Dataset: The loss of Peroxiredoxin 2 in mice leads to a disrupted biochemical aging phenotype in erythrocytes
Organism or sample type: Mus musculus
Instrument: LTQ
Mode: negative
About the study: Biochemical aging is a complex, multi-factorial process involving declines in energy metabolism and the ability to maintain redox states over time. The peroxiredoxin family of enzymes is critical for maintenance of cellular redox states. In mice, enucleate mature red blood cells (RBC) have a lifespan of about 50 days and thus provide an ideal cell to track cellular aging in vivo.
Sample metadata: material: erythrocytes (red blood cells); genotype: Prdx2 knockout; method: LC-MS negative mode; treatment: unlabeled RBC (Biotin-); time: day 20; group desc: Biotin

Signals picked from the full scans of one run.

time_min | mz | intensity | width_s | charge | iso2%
5.38 | 656.7 | 6.6e3 | 4 | - | -
5.38 | 416.3 | 5.5e3 | 4 | - | -
5.38 | 156.2 | 3.7e3 | 3 | - | -
5.38 | 863.4 | 2.9e3 | 3 | - | -
5.38 | 590.5 | 1.2e4 | 3 | - | -
5.38 | 399.5 | 1.2e4 | 5 | - | -
5.38 | 656.2 | 1.0e4 | 3 | 1 | -
5.38 | 441.5 | 9.1e3 | 3 | - | -
5.38 | 178.3 | 8.9e3 | 4 | - | -
5.38 | 485.6 | 7.0e3 | 2 | 1 | -
5.38 | 674.4 | 6.5e3 | 2 | - | -
5.38 | 841.9 | 5.0e3 | 3 | - | -
5.38 | 202.3 | 4.4e3 | 2 | - | -
5.38 | 856.2 | 4.2e3 | 2 | - | -
5.38 | 525.7 | 3.8e3 | 3 | - | -
5.38 | 435.4 | 3.5e3 | 3 | - | -
5.39 | 425.3 | 1.5e4 | 4 | - | -
5.39 | 458.3 | 1.2e4 | 3 | - | -
5.39 | 420.1 | 1.2e4 | 4 | - | -
5.39 | 469.4 | 9.8e3 | 5 | - | -
5.39 | 645.7 | 9.3e3 | 5 | - | -
5.39 | 494.4 | 8.3e3 | 5 | - | -
5.39 | 206.3 | 7.5e3 | 4 | - | -
5.39 | 658.8 | 7.4e3 | 6 | - | -
5.39 | 673.4 | 4.7e3 | 2 | - | -
5.39 | 639.5 | 4.4e3 | 2 | - | -
5.39 | 672.3 | 3.9e3 | 8 | - | -
5.39 | 520.3 | 1.4e4 | 4 | - | -
5.39 | 530.5 | 1.2e4 | 2 | - | -
5.39 | 554.5 | 1.2e4 | 7 | - | -
5.39 | 691.5 | 1.0e4 | 3 | - | -
5.39 | 235.2 | 8.6e3 | 5 | - | -
5.39 | 363.5 | 7.8e3 | 4 | - | -
5.39 | 487.3 | 7.6e3 | 2 | - | -
5.39 | 598.7 | 7.4e3 | 4 | - | -
5.39 | 528.7 | 7.3e3 | 5 | - | -
5.39 | 193.2 | 7.2e3 | 6 | - | -
5.39 | 553.5 | 4.5e3 | 2 | - | -
5.39 | 383.7 | 3.5e3 | 4 | - | -
5.40 | 854.6 | 9.6e3 | 2 | - | -
5.40 | 208.1 | 8.2e3 | 2 | - | -
5.40 | 509.6 | 7.1e3 | 3 | - | -
5.40 | 196.2 | 6.6e3 | 4 | - | -
5.40 | 633.7 | 5.3e3 | 3 | - | -
5.40 | 218.2 | 5.2e3 | 4 | - | -
5.40 | 110.1 | 4.9e3 | 2 | - | -
5.40 | 563.6 | 4.5e3 | 5 | - | -
5.40 | 715.1 | 4.0e3 | 1 | - | -
5.41 | 389.2 | 1.3e4 | 4 | - | -
5.41 | 466.8 | 1.2e4 | 3 | - | -
5.41 | 474.4 | 1.0e4 | 2 | - | -
5.41 | 859.6 | 1.0e4 | 4 | - | -
5.41 | 369.3 | 1.0e4 | 4 | - | -
5.41 | 634.6 | 8.7e3 | 4 | - | -
5.41 | 683.4 | 5.9e3 | 2 | - | -
5.41 | 599.4 | 5.7e3 | 4 | - | -
5.41 | 595.1 | 5.5e3 | 3 | - | -
5.41 | 262.3 | 4.2e3 | 4 | - | -
5.41 | 812.5 | 4.2e3 | 2 | - | -
5.41 | 102.2 | 1.6e4 | 2 | - | -
5.41 | 513.3 | 1.2e4 | 4 | - | -
5.41 | 456.4 | 1.2e4 | 4 | - | -
5.41 | 692.3 | 1.1e4 | 7 | - | -
5.41 | 358.7 | 8.8e3 | 4 | - | -
5.41 | 521.3 | 8.6e3 | 8 | - | -
5.41 | 414.5 | 8.1e3 | 3 | - | -
5.41 | 670.5 | 7.2e3 | 4 | - | -
5.41 | 535.6 | 7.2e3 | 5 | - | -
5.41 | 667.5 | 6.6e3 | 6 | - | -
5.41 | 497.0 | 5.9e3 | 2 | - | -
5.41 | 476.4 | 5.6e3 | 4 | - | -
5.41 | 794.4 | 5.0e3 | 2 | - | -
5.41 | 894.3 | 4.8e3 | 3 | - | -
5.41 | 542.4 | 4.7e3 | 3 | - | -
5.41 | 676.7 | 4.6e3 | 3 | - | -
5.41 | 732.1 | 4.1e3 | 3 | - | -
5.42 | 349.4 | 1.5e4 | 2 | - | -
5.42 | 519.5 | 1.3e4 | 12 | - | -
5.42 | 350.3 | 1.2e4 | 3 | - | -
5.42 | 499.3 | 1.1e4 | 1 | - | -
5.42 | 638.0 | 1.0e4 | 4 | - | -
5.42 | 819.7 | 9.3e3 | 3 | - | -
5.42 | 693.0 | 8.5e3 | 5 | - | -
5.42 | 641.7 | 5.3e3 | 3 | - | -
5.42 | 470.7 | 5.2e3 | 7 | - | -
5.42 | 884.3 | 4.2e3 | 4 | - | -
5.42 | 402.1 | 1.5e4 | 4 | - | -
5.42 | 393.1 | 1.5e4 | 1 | - | -
5.42 | 500.4 | 1.5e4 | 3 | - | -
5.42 | 835.7 | 1.2e4 | 2 | - | -
5.42 | 682.6 | 1.1e4 | 3 | - | -
5.42 | 557.4 | 1.1e4 | 1 | - | -
5.42 | 636.9 | 1.0e4 | 3 | - | -
5.42 | 432.3 | 1.0e4 | 6 | - | -
5.42 | 605.8 | 9.8e3 | 3 | - | -
5.42 | 608.7 | 9.8e3 | 6 | 1 | -
5.42 | 848.3 | 9.1e3 | 1 | - | -
5.42 | 707.5 | 8.9e3 | 2 | - | -
5.42 | 451.4 | 8.8e3 | 3 | - | -
5.42 | 593.8 | 8.8e3 | 2 | - | -
